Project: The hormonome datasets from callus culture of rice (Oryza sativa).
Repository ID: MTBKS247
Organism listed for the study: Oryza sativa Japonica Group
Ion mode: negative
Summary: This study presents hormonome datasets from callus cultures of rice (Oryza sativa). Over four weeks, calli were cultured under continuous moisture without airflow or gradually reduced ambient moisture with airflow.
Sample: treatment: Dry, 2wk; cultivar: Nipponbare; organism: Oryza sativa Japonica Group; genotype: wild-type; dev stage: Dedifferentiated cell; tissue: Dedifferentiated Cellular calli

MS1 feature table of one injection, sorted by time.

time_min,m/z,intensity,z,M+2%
9.25,349.070,9.5e2,-,-
9.31,349.161,3.3e3,-,-
9.33,347.145,9.7e3,-,-
9.35,349.161,5.0e3,-,-
9.37,349.133,2.4e4,-,-
9.37,349.105,2.2e4,-,-
9.37,349.205,3.2e3,-,-
9.39,347.126,4.4e5,-,-
9.41,347.135,2.6e5,-,-
9.42,349.178,1.6e4,-,-
9.45,349.187,2.6e5,-,-
9.46,349.115,3.9e4,-,-
9.47,349.141,7.1e4,-,-
9.54,174.122,6.1e2,-,-
9.55,178.999,4.9e3,-,-
9.55,179.056,4.7e3,-,-
9.57,179.083,5.1e3,-,-
9.59,174.078,1.3e3,-,-
9.63,179.088,1.5e4,-,-
9.66,174.092,8.7e2,-,-
9.69,174.020,2.0e3,-,-
9.71,179.119,6.0e4,-,-
9.72,174.093,8.1e2,-,-
9.74,174.056,6.2e3,-,-
9.79,179.046,2.0e3,-,-
9.81,179.002,2.4e3,-,-
9.84,179.014,1.5e4,-,-
9.86,179.056,6.0e3,-,-
9.89,174.122,6.1e3,-,-
9.89,174.095,1.5e3,-,-
9.93,174.078,1.1e3,-,-
9.94,174.096,1.6e3,-,-
9.94,178.978,1.3e4,-,-
10.04,174.078,1.0e3,-,-
10.07,179.035,1.3e5,-,-
10.10,174.102,1.3e3,-,-
10.11,179.048,8.6e4,-,-
10.16,174.049,1.8e3,-,-
10.17,174.041,2.5e3,-,-
10.19,179.002,9.6e4,-,-
10.20,174.068,4.4e3,-,-
10.20,174.094,6.3e2,-,-
10.23,179.010,8.0e3,-,-
10.28,179.119,1.2e5,-,-
10.32,174.096,2.7e3,-,-
10.41,174.122,4.0e3,-,-
10.44,179.072,3.5e4,-,-
10.44,179.108,4.7e3,-,-
10.44,174.078,9.7e2,-,-
10.56,179.079,2.8e3,-,-
10.61,179.088,4.2e5,-,-
10.64,174.085,4.8e5,-,-
10.69,174.056,4.1e4,-,-
10.75,179.083,1.3e3,-,-
10.79,179.119,2.0e3,-,-
10.81,178.978,9.7e3,-,-
10.82,179.046,2.1e3,-,-
10.92,179.119,1.3e3,-,-
10.95,178.999,4.4e3,-,-
10.95,179.062,1.1e3,-,-
10.98,179.063,2.9e3,-,-
10.98,179.002,6.3e2,-,-
10.99,174.110,2.1e3,-,-
11.01,179.071,4.0e5,-,-
11.04,174.122,1.6e4,-,-
11.10,179.119,2.0e3,-,-
11.15,174.077,1.6e4,-,-
11.20,179.071,3.6e5,-,-
11.23,179.014,1.2e4,-,-
11.28,174.122,1.5e4,-,-
11.31,179.046,2.8e3,-,-
11.34,174.049,1.5e3,-,-
11.34,179.026,3.2e3,-,-
11.34,179.083,2.0e3,-,-
11.38,179.035,7.1e5,-,-
11.52,269.158,1.4e3,-,-
11.55,263.112,1.1e5,-,-
11.55,269.103,8.2e4,-,-
11.61,269.158,1.1e3,-,-
11.63,263.129,2.9e3,-,-
11.66,263.035,1.3e3,-,-
11.66,269.049,1.7e3,-,-
11.68,269.158,1.7e3,-,-
11.70,263.124,8.9e3,-,-
11.70,263.104,7.3e3,-,-
11.70,263.035,1.7e3,-,-
11.70,263.177,1.5e3,-,-
11.71,269.115,3.9e3,-,-
11.71,263.069,4.4e3,-,-
11.71,263.041,1.7e3,-,-
11.79,269.060,1.6e3,-,-
11.79,263.139,6.1e3,-,-
11.81,269.046,1.2e3,-,-
11.82,263.150,2.9e5,-,-
11.82,269.248,1.1e3,-,-
11.87,263.177,1.3e3,-,-
11.98,269.151,7.8e3,-,-
12.00,263.125,1.6e4,-,-
12.02,269.140,8.9e5,-,-
12.03,263.035,1.5e3,-,-
12.07,269.166,6.7e3,-,-
12.07,269.067,3.5e4,-,-
12.08,263.177,2.0e3,-,-
12.10,269.094,9.3e3,-,-
12.12,263.056,3.9e3,-,-
12.12,269.078,1.7e3,-,-
12.14,263.129,5.5e4,-,-
12.15,269.151,6.9e3,-,-
12.15,269.195,3.3e3,-,-
12.16,263.140,1.9e4,-,-
12.17,263.093,1.7e4,-,-
12.19,269.103,1.8e5,-,-
12.20,263.077,1.3e4,-,-
12.22,269.212,5.5e3,-,-
12.24,269.115,2.9e3,-,-
12.26,269.176,1.0e4,-,-
12.32,263.150,1.1e7,-,-
12.40,269.093,5.4e4,-,-
12.42,269.159,7.5e3,-,-
12.43,262.976,2.3e3,-,-
12.43,269.060,1.8e3,-,-
12.46,263.104,1.6e4,-,-
12.49,269.150,2.1e4,-,-
12.49,263.056,6.2e3,-,-
12.54,263.041,2.2e3,-,-
12.58,269.088,9.2e3,-,-
12.59,269.006,1.5e3,-,-
12.60,263.092,3.8e4,-,-
12.65,269.140,3.8e5,-,-
12.66,263.069,8.9e3,-,-
12.66,263.177,2.2e3,-,-
12.68,263.031,3.3e3,-,-
12.68,263.041,1.7e3,-,-
12.69,262.976,1.9e3,-,-
12.79,269.150,1.4e4,-,-
12.79,263.150,1.5e5,-,-
12.83,263.165,1.1e3,-,-
12.87,263.093,2.1e4,-,-
12.88,263.129,3.1e4,-,-
12.88,263.176,8.9e3,-,-
12.88,263.104,7.2e3,-,-
12.88,263.139,4.1e3,-,-
12.91,269.176,4.9e4,-,-
12.93,269.060,2.0e4,-,-
12.99,263.150,2.1e5,-,-
13.01,269.140,7.5e5,-,-
13.03,263.031,1.4e3,-,-
13.07,269.166,6.6e5,-,-
13.07,263.085,4.0e3,-,-
13.08,263.076,1.8e4,-,-
13.11,269.175,6.8e4,-,-
13.12,263.129,1.0e5,-,-
13.14,269.030,4.5e3,-,-
13.17,263.025,3.8e3,-,-
13.19,269.151,5.3e3,-,-
13.20,263.140,7.6e3,-,-
13.21,269.155,1.7e3,-,-
13.26,269.059,1.4e3,-,-
13.28,268.999,5.1e4,-,-
13.31,263.177,3.0e3,-,-
13.34,269.151,3.9e3,-,-
13.35,269.123,3.1e4,-,-
13.36,269.068,5.9e3,-,-
13.37,263.020,8.4e2,-,-
13.38,269.176,3.8e4,-,-
13.39,269.115,4.8e3,-,-
13.43,263.085,4.3e3,-,-
13.45,263.077,2.1e4,-,-
13.51,263.056,3.4e3,-,-
13.52,269.151,4.5e3,-,-
13.52,263.041,1.9e3,-,-
13.53,268.999,1.9e4,-,-
13.54,263.112,6.6e3,-,-
13.56,269.006,1.4e3,-,-
13.57,269.081,2.6e3,-,-
13.65,263.177,3.2e3,-,-
13.65,269.176,4.3e4,-,-
13.67,263.069,4.1e3,-,-
13.67,263.165,9.8e2,-,-
13.69,262.988,8.4e3,-,-
13.73,263.165,1.4e3,-,-
13.75,269.103,2.4e6,-,-
13.76,263.096,1.8e5,-,-
13.80,269.158,4.3e3,-,-
13.80,263.140,1.0e4,-,-
13.81,269.151,4.3e3,-,-
13.83,269.083,9.0e3,-,-
13.84,263.041,2.0e3,-,-
13.88,263.104,3.9e3,-,-
13.88,263.177,1.5e3,-,-
13.89,269.152,2.6e3,-,-
13.90,269.151,2.8e3,-,-
13.93,263.069,1.3e3,-,-
13.93,269.123,1.3e4,-,-
13.96,269.151,2.9e3,-,-
13.96,263.096,8.8e4,-,-
13.97,269.158,6.4e3,-,-
13.97,269.115,5.6e3,-,-
13.98,269.059,1.8e3,-,-
14.08,269.091,3.4e3,-,-
